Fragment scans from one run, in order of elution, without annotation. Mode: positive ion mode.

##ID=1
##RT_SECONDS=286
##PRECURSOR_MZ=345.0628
mz,rel_int [%]
189.0887,23
201.0875,16
220.9426,15
223.1120,19
242.0330,20
247.1386,15
251.1416,16
260.0273,24
281.0462,21
284.9995,21
285.0350,30
293.0636,18
300.9860,14
301.1806,24
312.0378,14
313.0315,88
315.0129,30
318.0300,16
329.0275,33
330.0383,83
331.0356,25
345.0607,100

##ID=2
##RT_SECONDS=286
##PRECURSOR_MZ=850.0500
mz,rel_int [%]
219.0754,13
220.0352,10
277.1340,9
361.1995,10
431.1702,10
442.0050,9
481.1079,10
500.5606,12
515.2856,10
517.0256,11
519.3205,10
541.3094,11
558.0567,10
614.6932,11
655.3064,10
667.2430,9
693.1671,11
730.7371,10
733.2888,9
767.6696,10
808.0024,100
809.0101,22

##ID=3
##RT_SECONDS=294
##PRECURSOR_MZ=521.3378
mz,rel_int [%]
171.1204,7
205.1581,8
217.1018,7
217.1610,8
241.1632,6
246.1528,7
264.1651,6
265.2047,7
281.1534,8
311.1683,7
355.2106,6
392.2941,100
393.3065,7
413.0027,7
417.7483,8
422.1529,6
423.2954,8
427.1889,6
482.9805,7
488.1434,6
505.2446,6
521.3369,75

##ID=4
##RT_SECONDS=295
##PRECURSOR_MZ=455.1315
mz,rel_int [%]
172.9942,10
175.1482,9
181.1059,13
205.1538,11
213.1289,9
225.1311,9
233.0829,9
241.1574,9
252.1778,10
253.2087,10
285.1431,16
292.1411,9
309.0668,14
309.2155,9
313.2603,10
326.1796,9
378.1077,9
411.2930,10
452.3188,100
453.2043,10
453.2742,9
453.3199,40

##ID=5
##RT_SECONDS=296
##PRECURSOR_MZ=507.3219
mz,rel_int [%]
173.0992,3
201.1058,2
218.1660,2
225.1576,3
251.1440,2
265.1633,2
277.1758,2
281.1907,4
337.2240,2
349.1806,3
353.2470,3
377.2797,2
392.2838,3
415.3124,3
451.3117,2
463.3311,15
464.3282,5
489.3152,4
490.2873,8
491.3015,9
505.3355,4
507.3193,100

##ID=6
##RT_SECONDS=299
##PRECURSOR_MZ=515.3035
mz,rel_int [%]
175.1100,52
199.1120,79
207.1475,62
215.1191,69
227.1001,60
245.1168,54
253.1178,53
324.2496,80
333.1892,78
339.2511,51
347.0459,55
373.7278,53
377.0656,66
383.2359,60
393.2612,52
399.2484,70
407.3277,61
417.2791,100
435.1979,58
457.2661,51
512.2313,51
513.3120,82

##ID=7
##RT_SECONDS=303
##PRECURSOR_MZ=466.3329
mz,rel_int [%]
171.0780,7
175.1069,7
200.0733,8
203.0149,6
221.1566,14
243.1826,7
245.1896,9
280.0911,8
285.1823,7
286.0001,8
299.1380,9
313.2148,7
332.1250,7
353.2480,7
367.7928,8
400.9124,10
411.0888,6
415.3334,9
433.2117,7
463.3330,40
464.3335,17
466.3329,100

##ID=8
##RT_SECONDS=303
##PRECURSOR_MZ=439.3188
mz,rel_int [%]
201.1294,69
207.1180,93
213.1303,98
217.1613,58
221.1316,58
226.9635,74
241.1621,65
245.1603,65
246.9420,61
247.9976,54
262.9725,57
284.1715,55
294.1725,61
302.1751,94
321.2328,58
342.2119,66
345.2505,76
378.2536,61
409.0568,100
422.3182,58
436.3118,58
436.3979,81

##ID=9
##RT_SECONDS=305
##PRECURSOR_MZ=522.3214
mz,rel_int [%]
187.1465,3
201.1280,3
227.1369,4
231.0997,3
238.1461,3
257.1602,3
259.1466,3
267.1676,3
283.1681,3
299.1141,3
322.0482,3
361.1976,3
369.1975,4
392.3161,4
394.1875,4
394.2906,5
421.3161,3
433.2776,3
451.3244,3
469.2708,3
505.2894,3
522.3207,100

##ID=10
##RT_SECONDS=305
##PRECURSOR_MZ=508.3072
mz,rel_int [%]
201.1647,7
203.1532,7
203.1779,7
205.1567,14
206.1320,7
209.1300,9
239.1951,9
255.1778,14
268.0036,7
270.1599,7
305.0207,6
308.2127,7
323.2086,8
391.1763,8
409.2637,7
423.3191,9
443.2832,6
445.2810,9
453.2783,7
470.3068,8
505.3193,7
508.3034,100

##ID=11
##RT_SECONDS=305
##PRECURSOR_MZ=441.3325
mz,rel_int [%]
195.1876,54
205.1552,64
207.1134,53
213.0904,65
225.1338,69
229.0819,60
252.1969,55
261.1504,61
277.0763,64
279.0566,55
283.1663,64
299.2357,53
326.9556,61
355.1381,66
367.1806,100
371.6854,63
382.0096,52
387.2429,51
406.3082,52
438.3321,62
439.3358,87
439.3708,61

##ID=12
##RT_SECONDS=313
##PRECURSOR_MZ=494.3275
mz,rel_int [%]
201.1601,7
211.1497,7
213.1673,8
227.1781,10
238.1701,11
249.1243,8
259.1697,8
271.2111,7
273.1441,8
277.0749,8
277.1859,7
286.2224,10
327.1990,7
348.2443,9
370.1797,7
385.1528,7
422.2114,9
450.2966,20
491.3659,7
492.3007,8
492.3351,10
494.3322,100

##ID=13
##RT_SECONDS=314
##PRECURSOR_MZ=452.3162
mz,rel_int [%]
187.1518,8
211.1556,9
215.1013,9
227.1556,12
227.1822,15
235.0968,12
241.9674,14
244.9306,10
255.2100,10
256.9066,9
257.0697,9
279.1474,11
288.3288,8
329.1794,9
329.2522,8
335.1472,8
359.1363,10
377.1323,9
411.1761,9
450.2992,20
450.3925,9
452.3171,100

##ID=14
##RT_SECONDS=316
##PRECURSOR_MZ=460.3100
mz,rel_int [%]
191.2256,71
203.1034,64
205.1212,66
209.1270,61
218.1063,64
235.1287,100
239.1320,68
241.1981,67
255.1432,78
269.1477,76
271.1704,66
275.1708,66
275.3014,65
285.1855,74
299.1955,88
304.2768,68
319.1965,91
344.1920,71
423.3180,68
428.1976,64
441.3307,61
442.3335,67

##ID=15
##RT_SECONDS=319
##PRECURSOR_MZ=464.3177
mz,rel_int [%]
173.1001,6
180.1163,5
187.1440,5
194.1143,6
208.0653,6
209.1319,5
223.1357,5
227.1393,5
265.1643,7
281.1905,6
287.1617,5
313.2076,7
327.2188,5
335.2206,5
361.1415,6
364.1459,7
376.1451,9
383.2264,5
434.1760,7
461.3130,5
462.3258,5
464.3187,100

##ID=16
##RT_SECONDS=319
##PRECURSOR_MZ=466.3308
mz,rel_int [%]
183.1163,3
189.1259,3
211.1457,5
234.1379,3
237.1611,6
241.1868,5
243.1770,3
257.1693,4
258.1057,3
281.1933,3
281.2288,3
295.2534,3
319.1030,4
335.2366,3
341.1786,5
367.1817,5
375.9635,3
446.2965,5
450.3260,5
451.3413,4
464.3138,29
466.3314,100

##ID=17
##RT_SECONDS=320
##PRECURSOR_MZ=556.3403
mz,rel_int [%]
195.0605,9
196.9864,11
215.1074,10
234.1115,8
246.9762,9
267.2245,10
273.1453,9
279.2332,16
280.0204,9
297.2272,13
309.1436,11
349.1484,10
381.3055,10
389.2255,12
391.1178,10
450.3267,9
459.2375,10
464.0540,11
499.2433,18
499.3397,10
554.3905,14
556.3400,100

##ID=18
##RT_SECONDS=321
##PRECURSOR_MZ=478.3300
mz,rel_int [%]
215.2603,1
219.1863,1
225.1217,1
241.1951,1
258.1717,1
270.2014,1
295.2164,1
303.1891,1
314.1415,1
341.2088,1
353.2468,1
371.1067,1
392.2962,10
393.2960,1
404.2899,1
413.2761,1
428.9620,1
432.3186,1
443.3050,1
462.3370,1
476.3049,4
478.3316,100

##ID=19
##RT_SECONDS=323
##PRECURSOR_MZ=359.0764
mz,rel_int [%]
217.0517,12
224.9033,8
230.0220,8
241.0590,11
260.8573,8
271.1220,13
282.2800,9
285.0341,17
297.0091,8
301.0298,29
301.0609,11
304.0557,10
313.0310,15
313.0558,11
328.0609,32
329.0244,11
329.0569,14
343.0359,24
344.0502,100
345.0570,16
346.0504,8
359.0736,64

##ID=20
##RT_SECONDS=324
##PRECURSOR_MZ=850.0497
mz,rel_int [%]
255.2146,7
299.2598,15
322.0932,8
417.2072,6
472.1569,8
474.0523,7
501.9888,7
562.2836,9
567.0500,6
641.6664,9
647.2221,8
659.0889,8
689.3591,6
697.1281,6
753.4028,8
794.4261,8
807.9971,100
809.0052,14
834.3131,8
834.3787,8
834.4323,9
835.3592,8

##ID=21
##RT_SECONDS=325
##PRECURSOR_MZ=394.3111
mz,rel_int [%]
176.0582,3
213.1650,3
217.1205,2
221.0410,3
247.1638,3
253.0887,3
259.1656,2
284.1220,4
284.9080,2
298.0922,2
322.0398,3
332.2404,3
335.1357,4
365.1327,2
374.1509,1
374.2095,3
379.3177,2
394.3091,100

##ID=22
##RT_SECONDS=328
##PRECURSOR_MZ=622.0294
mz,rel_int [%]
217.1568,8
226.0562,8
269.1427,10
275.1259,13
296.1470,8
319.1857,8
335.0656,9
355.2561,10
411.1786,11
450.1945,9
458.1613,8
460.1616,9
469.1082,9
513.2716,8
519.1274,8
535.2865,9
540.0066,18
558.0363,11
561.3281,11
588.3634,8
620.3819,8
622.0255,100

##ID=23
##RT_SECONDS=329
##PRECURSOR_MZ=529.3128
mz,rel_int [%]
182.1026,17
209.1169,20
214.1017,21
239.0936,18
271.0861,20
297.1234,17
319.1183,15
327.1884,15
332.2403,15
340.2013,16
353.1974,17
361.2011,18
373.2433,23
444.3015,17
449.2753,17
455.2526,20
464.6993,20
491.3093,21
509.3333,18
511.3090,16
527.3380,41
529.3164,100

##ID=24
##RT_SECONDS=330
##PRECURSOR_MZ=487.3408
mz,rel_int [%]
201.1254,16
217.1587,23
223.1456,28
233.1523,22
241.1290,15
243.1712,13
247.1689,13
255.1725,13
265.1591,21
267.1798,13
269.2231,16
299.1554,15
333.2077,13
381.2838,16
424.3276,14
427.2851,14
441.3404,44
453.3044,15
467.3161,20
469.3445,15
485.3152,34
487.3365,100

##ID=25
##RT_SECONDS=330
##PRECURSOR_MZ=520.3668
mz,rel_int [%]
201.1186,5
213.1686,5
231.1423,5
233.1874,7
241.0810,7
243.1459,6
249.1562,5
273.0372,6
278.1657,7
279.1877,5
283.1768,8
328.1565,5
342.0215,5
367.3036,5
393.2615,5
399.2119,6
399.2509,5
413.9210,6
449.3154,8
461.2377,6
503.3412,5
520.3641,100

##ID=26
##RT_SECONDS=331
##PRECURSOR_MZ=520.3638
mz,rel_int [%]
203.0377,7
227.1111,6
231.1234,4
239.1427,4
266.1281,5
311.1650,4
313.8342,5
319.2073,4
329.2068,6
338.0971,4
339.2627,6
363.2003,4
370.1176,5
378.2297,4
389.2681,4
436.3099,5
475.0009,5
489.2285,5
517.3445,14
518.2836,6
518.3070,6
520.3627,100

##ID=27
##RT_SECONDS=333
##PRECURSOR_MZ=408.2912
mz,rel_int [%]
172.1224,3
178.0818,4
187.1563,4
190.1253,3
222.1266,3
223.0643,3
229.1953,3
248.0141,3
250.0662,3
251.0801,4
253.2015,3
254.1690,3
257.1341,3
278.1311,4
309.1421,4
314.1287,5
351.1959,4
353.1994,3
391.0935,4
391.1847,8
406.3060,3
408.2874,100

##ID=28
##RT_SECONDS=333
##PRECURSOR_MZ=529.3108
mz,rel_int [%]
186.1473,47
201.1596,43
215.1426,38
219.1815,40
240.0931,42
255.2340,39
268.0753,45
275.1214,50
279.0417,55
363.1588,62
379.2397,40
381.2755,49
392.9926,52
395.1586,39
403.2464,39
418.0383,44
469.2593,46
493.3130,45
519.2692,44
526.3229,39
527.2974,45
527.3344,100

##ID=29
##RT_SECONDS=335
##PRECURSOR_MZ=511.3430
mz,rel_int [%]
213.1651,13
215.0260,13
217.1229,10
227.0949,12
263.2043,9
290.8325,10
293.1973,10
295.1401,9
299.1748,10
321.1408,10
337.2489,10
367.7953,16
378.1780,10
413.2293,14
467.3525,19
467.4130,10
468.2813,9
496.3041,12
508.3754,82
509.2962,11
509.3823,27
511.3367,100

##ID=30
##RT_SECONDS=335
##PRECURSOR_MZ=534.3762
mz,rel_int [%]
184.0895,20
185.1266,31
191.0820,18
199.1502,21
219.1083,16
252.0994,26
253.1929,17
281.2291,22
343.2611,21
349.2857,24
367.2267,19
408.3097,17
423.3021,20
457.2274,18
463.2499,17
469.2080,18
479.2720,20
484.7573,18
515.2939,19
516.2866,19
531.3428,18
534.3769,100

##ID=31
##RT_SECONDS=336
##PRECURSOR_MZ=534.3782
mz,rel_int [%]
175.1471,15
199.1539,20
227.1779,14
228.8646,14
252.1945,14
253.1985,19
267.2023,32
287.1310,14
301.1496,14
302.0915,14
317.2278,17
344.1368,13
350.2921,13
365.0024,16
386.7755,13
394.4703,16
413.2730,13
419.6678,13
483.0365,15
500.2995,13
516.3045,15
534.3817,100

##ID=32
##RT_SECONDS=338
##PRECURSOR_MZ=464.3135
mz,rel_int [%]
177.0883,7
189.1635,7
199.1481,5
221.1289,6
227.1494,5
229.1912,5
255.1377,7
257.1909,5
279.1067,5
294.1153,6
296.2452,5
300.0374,7
300.1183,9
337.2415,5
347.1909,5
398.2450,5
399.1475,6
404.2542,6
448.3255,23
449.3249,10
461.2971,6
464.3178,100

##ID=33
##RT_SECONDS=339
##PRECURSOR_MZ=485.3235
mz,rel_int [%]
187.1142,67
201.1670,99
210.0956,63
221.1450,60
232.1569,75
235.1118,85
264.2320,77
265.1429,75
269.2215,78
270.1202,100
287.1709,62
315.2360,78
317.2235,73
331.2188,71
343.0574,71
351.2356,59
377.6865,60
407.2565,74
422.3134,71
429.2497,89
450.1991,60
469.3320,68

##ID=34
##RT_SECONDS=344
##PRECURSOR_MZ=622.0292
mz,rel_int [%]
184.0862,12
199.1407,12
217.1241,17
220.0572,11
235.1472,11
243.0875,10
245.1500,10
270.1868,12
367.1800,13
371.2499,12
387.1919,12
397.1333,12
402.2325,16
463.1010,10
485.2755,11
537.2388,14
558.0024,17
575.3094,11
578.3740,11
583.2155,19
583.2682,11
622.0283,100

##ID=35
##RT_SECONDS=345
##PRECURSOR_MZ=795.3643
mz,rel_int [%]
181.0538,10
203.1457,9
295.0337,10
312.0521,10
332.2137,9
386.3136,8
387.1933,10
407.2524,9
409.1733,100
410.1829,34
411.1774,10
430.1665,13
489.3374,8
513.3045,8
573.2971,9
575.4589,8
618.6518,12
620.9952,9
741.3790,10
773.1693,11
774.9400,9
791.4294,8

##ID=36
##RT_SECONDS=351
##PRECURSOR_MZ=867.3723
mz,rel_int [%]
175.1101,12
245.1864,10
415.2421,11
432.3194,12
435.1124,10
437.1911,72
438.1869,21
446.0057,10
450.3420,48
451.3440,26
453.1682,100
454.1703,39
455.1625,25
527.3065,11
575.4976,11
608.1279,12
692.2195,11
804.3126,11
833.8333,10
849.3173,11
864.3768,9
867.3594,13

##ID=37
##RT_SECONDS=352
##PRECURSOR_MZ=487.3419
mz,rel_int [%]
189.1647,10
193.1575,16
201.1242,8
209.1355,14
226.1653,11
233.1539,19
235.1449,8
235.1672,23
251.1744,10
271.2093,10
281.1863,8
315.1797,10
320.1736,8
423.3202,29
441.1685,9
441.3457,19
442.3371,11
451.3176,38
452.3270,21
470.3313,13
471.3368,8
487.3378,100

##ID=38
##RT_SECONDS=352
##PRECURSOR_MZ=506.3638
mz,rel_int [%]
207.1438,3
219.0686,2
224.9695,2
253.0550,2
256.1812,2
257.1453,2
259.2062,2
267.1312,2
316.2023,2
332.2259,2
342.2368,3
344.1528,2
353.2901,2
366.2345,2
368.2635,2
392.2972,2
452.4980,2
479.3133,2
503.2757,2
504.2991,2
504.3437,3
506.3621,100

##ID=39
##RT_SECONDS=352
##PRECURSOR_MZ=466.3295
mz,rel_int [%]
199.1504,5
205.1614,6
209.1310,7
217.0894,5
217.1679,6
231.0759,5
262.1363,6
277.2267,6
309.2188,6
311.0396,8
331.2139,6
351.0993,6
351.1949,7
352.1901,11
366.2946,8
381.2460,6
399.1967,6
405.1791,5
406.2434,5
434.3334,6
435.3445,5
466.3304,100

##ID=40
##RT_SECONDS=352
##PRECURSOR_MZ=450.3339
mz,rel_int [%]
175.1123,16
199.1140,14
199.9913,10
202.1325,9
215.1766,11
229.1561,11
263.0058,9
325.2132,10
327.2312,12
348.1996,10
348.2682,9
359.1580,10
367.3024,10
371.1464,10
379.0375,10
396.2522,8
419.2785,10
421.2503,8
432.3267,100
433.3297,49
434.4250,13
448.3346,9

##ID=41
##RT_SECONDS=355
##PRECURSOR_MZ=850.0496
mz,rel_int [%]
285.1873,11
299.2586,54
360.0742,11
365.2195,14
406.1198,11
437.1907,28
508.2086,12
511.8319,16
532.7704,11
555.2648,10
565.8943,15
593.5267,14
617.2546,14
629.0815,14
670.3530,13
683.9819,11
758.3832,11
774.2087,10
792.8563,10
807.9985,100
808.9946,16
841.4375,13

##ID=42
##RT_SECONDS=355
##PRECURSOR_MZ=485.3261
mz,rel_int [%]
170.1042,10
185.1329,9
189.2101,13
203.1467,17
215.1404,13
215.1773,18
223.1570,9
247.1323,10
251.1797,9
254.2030,12
265.1895,10
278.2505,9
297.1586,11
298.2225,9
314.1963,10
315.1421,10
336.6612,12
431.3051,9
468.3279,12
469.3159,12
483.3165,11
485.3199,100

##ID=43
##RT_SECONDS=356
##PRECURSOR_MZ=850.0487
mz,rel_int [%]
267.1719,7
281.1411,7
299.2579,16
300.1477,7
407.2774,6
435.3119,6
437.1328,7
437.1887,40
438.1946,18
439.1964,11
511.3275,6
527.1765,8
539.0576,6
585.5312,7
609.7688,8
618.0310,7
695.0715,9
749.2207,6
808.0011,100
808.9916,27
846.4183,7
848.3137,6

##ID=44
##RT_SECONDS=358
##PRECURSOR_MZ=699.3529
mz,rel_int [%]
225.1137,10
229.1970,15
282.2733,10
327.2358,15
331.0581,10
346.1905,13
359.1968,9
416.1690,12
438.2144,11
460.6898,9
465.2596,9
491.2018,11
501.2965,9
523.4780,10
555.2140,10
565.0892,10
596.4531,11
615.7293,14
652.0934,10
697.3740,15
697.4167,9
699.3566,100

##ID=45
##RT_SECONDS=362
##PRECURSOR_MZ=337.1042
mz,rel_int [%]
177.1003,13
224.1188,11
227.1774,7
233.1082,10
238.0911,10
247.1574,18
256.2616,21
258.7976,13
261.1273,11
273.2530,10
288.2110,16
292.2324,12
301.2370,11
319.9408,18
321.1056,7
331.2182,7
337.1015,100

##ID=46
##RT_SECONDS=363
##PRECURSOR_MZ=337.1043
mz,rel_int [%]
165.0759,14
197.0556,11
223.1334,11
225.1412,13
249.1962,8
256.1031,6
256.2614,6
290.2352,7
291.2761,12
302.2667,9
309.0911,12
319.3033,9
337.1067,100

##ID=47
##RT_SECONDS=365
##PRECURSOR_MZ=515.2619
mz,rel_int [%]
172.0757,3
184.0733,10
189.1308,3
205.1152,3
209.1307,3
221.1210,3
237.1722,3
248.0099,3
251.1826,3
299.0709,3
323.1305,3
335.2516,3
373.0624,4
382.1479,3
415.2033,4
427.2508,3
437.2883,3
450.3000,3
471.3051,3
487.2605,4
499.2673,3
515.2637,100

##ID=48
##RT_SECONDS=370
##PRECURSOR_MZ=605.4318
mz,rel_int [%]
182.0788,8
247.1716,18
258.0915,10
268.0321,9
274.1139,11
275.1976,11
337.2134,10
364.7217,9
392.2977,21
411.0864,9
411.1477,9
426.9629,10
427.3530,11
445.3502,11
463.3451,14
478.3701,10
545.3744,10
546.3018,8
589.3622,11
602.4019,9
603.4252,10
605.4335,100

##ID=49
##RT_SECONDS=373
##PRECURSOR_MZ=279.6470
mz,rel_int [%]
181.0281,27
184.0720,100
196.1047,20
200.1496,26
219.0676,24
226.0133,44
226.0824,21
231.2430,26
233.1772,26
239.8273,13
240.0990,82
241.0357,29
241.0975,32
245.1560,34
254.9905,25
259.1187,29
277.0682,28
278.0923,25

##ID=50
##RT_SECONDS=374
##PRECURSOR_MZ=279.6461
mz,rel_int [%]
179.0841,11
184.0770,30
189.1254,20
192.9559,17
192.9883,11
210.9652,13
229.0509,23
234.1490,14
235.1144,19
240.0256,9
240.1013,100
241.0776,11
241.1044,9
241.2128,14
254.9943,15
260.9283,10
263.0918,9

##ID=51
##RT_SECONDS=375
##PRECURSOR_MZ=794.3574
mz,rel_int [%]
185.0814,6
185.1394,8
293.1957,7
338.1791,6
387.1773,8
410.2736,8
441.2139,8
454.3059,7
535.2499,7
542.3178,9
543.3512,6
555.2743,7
595.2822,7
621.0148,7
663.1312,7
674.3118,9
675.3270,8
718.0968,8
734.3370,35
735.3369,21
763.3514,6
794.3557,100

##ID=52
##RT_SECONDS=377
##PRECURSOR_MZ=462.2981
mz,rel_int [%]
166.0917,12
182.0569,100
211.1462,8
239.1765,7
247.1508,9
251.1752,7
253.1918,7
269.1872,7
279.0251,7
281.1061,7
287.1952,7
311.9761,6
325.2267,7
337.2723,50
338.2713,20
385.2945,7
392.9946,7
423.3694,8
432.3255,31
433.3337,14
444.3508,10
460.3393,8

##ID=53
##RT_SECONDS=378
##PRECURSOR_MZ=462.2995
mz,rel_int [%]
182.0598,88
184.0594,40
187.1402,32
196.1197,28
202.1065,35
203.1467,40
209.0963,35
235.1484,31
261.1873,63
307.2421,43
317.2531,35
318.2143,42
329.2963,32
337.2780,100
338.2770,34
365.2796,27
365.3024,28
380.2675,27
392.2907,45
399.3156,39
432.3344,36
443.3752,26

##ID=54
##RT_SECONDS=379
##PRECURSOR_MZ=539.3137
mz,rel_int [%]
337.2763,8
483.2469,100
484.2497,11
502.3244,16

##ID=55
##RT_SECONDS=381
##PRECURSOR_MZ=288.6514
mz,rel_int [%]
184.0724,100
192.9544,59
201.0351,23
205.1178,18
213.1096,19
224.1022,25
237.9882,24
240.0988,56
241.1040,30
243.1268,21
246.9973,24
249.1809,20
251.1280,19
252.9641,26
253.9595,31
256.0035,55
257.0075,21
257.0997,22
257.1459,21
267.1738,20
270.9675,39
274.0163,30

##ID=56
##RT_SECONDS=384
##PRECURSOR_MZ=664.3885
mz,rel_int [%]
220.1057,3
232.0866,5
240.9917,5
260.9648,4
332.1411,4
340.1892,7
347.1296,4
393.2369,4
395.1999,4
396.1670,5
417.2328,4
445.2788,3
466.1888,6
483.2532,4
521.2778,4
523.6368,3
551.3022,24
552.3098,7
613.3275,4
620.3517,5
621.3716,5
664.3943,100

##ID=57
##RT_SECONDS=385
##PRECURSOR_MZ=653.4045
mz,rel_int [%]
189.1666,14
191.1765,20
203.1448,20
215.1808,18
217.1581,34
219.1764,16
236.1524,14
249.1811,17
281.2817,19
337.2611,13
374.2232,14
397.3094,28
398.3340,15
437.3437,16
455.3552,26
456.3448,28
473.3622,100
474.3683,46
552.4442,13
591.3710,15
622.2439,14
653.4077,14

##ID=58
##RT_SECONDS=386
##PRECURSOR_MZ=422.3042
mz,rel_int [%]
173.0918,5
203.1503,11
205.1926,9
209.1371,8
224.2015,8
229.1498,8
241.1409,6
260.1085,6
267.1786,9
271.0930,6
296.1584,7
299.2111,6
323.2198,9
356.0286,8
387.1548,6
392.1692,5
396.2071,6
403.1337,8
406.2859,7
410.2358,10
419.3414,6
422.3052,100

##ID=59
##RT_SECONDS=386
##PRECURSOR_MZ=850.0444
mz,rel_int [%]
191.1071,9
206.1327,9
313.0906,10
361.0984,7
396.3101,7
522.3344,7
550.7307,7
563.5253,7
566.2297,7
653.4194,7
654.2548,9
656.9959,8
699.3363,8
711.7786,7
742.3200,8
743.0224,7
758.2857,8
807.9973,100
809.0043,20
810.8159,7
848.4667,10
848.5298,18

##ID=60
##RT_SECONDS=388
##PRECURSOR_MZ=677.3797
mz,rel_int [%]
200.1066,6
227.1001,7
297.2354,8
317.2182,7
319.0282,6
334.2222,6
376.2890,6
381.0817,6
451.1836,7
458.8990,7
480.3426,7
481.2844,8
485.3484,6
496.3494,6
515.3109,10
515.6205,7
531.3070,6
572.9901,7
577.3208,7
578.3051,19
657.3671,9
677.3714,100

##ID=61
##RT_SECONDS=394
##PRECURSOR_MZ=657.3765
mz,rel_int [%]
178.1687,20
198.1214,18
203.0325,21
241.1413,25
262.2032,19
286.1846,19
437.3285,26
438.3545,20
477.3301,100
478.3395,28
495.3338,23
541.6569,22
572.1602,20
607.2478,25
612.4639,23
613.2692,21
625.2542,19
625.2946,18
654.5153,21
655.2958,18
655.4748,25
657.3685,82

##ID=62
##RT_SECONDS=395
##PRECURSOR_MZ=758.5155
mz,rel_int [%]
171.1264,1
184.0772,1
206.0444,1
226.1822,1
296.2217,1
303.0935,1
348.6750,1
417.2409,1
423.0405,1
434.1598,1
449.1447,1
464.8827,1
490.1147,1
499.2826,1
545.2418,1
578.4261,1
581.0297,1
605.2247,1
667.1013,1
746.0986,1
755.4167,1
758.5145,100

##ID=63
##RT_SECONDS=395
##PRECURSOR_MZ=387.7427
mz,rel_int [%]
196.1116,3
210.1528,4
227.1293,6
233.1470,4
246.9899,3
297.7027,3
302.6795,3
317.1978,16
317.2386,3
318.2016,3
327.1909,3
330.1988,4
331.2061,4
345.2485,4
345.7508,3
346.1061,3
346.2097,3
359.2278,4
365.2748,3
373.7422,18
374.7469,5
387.7423,100

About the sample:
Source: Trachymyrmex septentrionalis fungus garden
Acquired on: maXis
Study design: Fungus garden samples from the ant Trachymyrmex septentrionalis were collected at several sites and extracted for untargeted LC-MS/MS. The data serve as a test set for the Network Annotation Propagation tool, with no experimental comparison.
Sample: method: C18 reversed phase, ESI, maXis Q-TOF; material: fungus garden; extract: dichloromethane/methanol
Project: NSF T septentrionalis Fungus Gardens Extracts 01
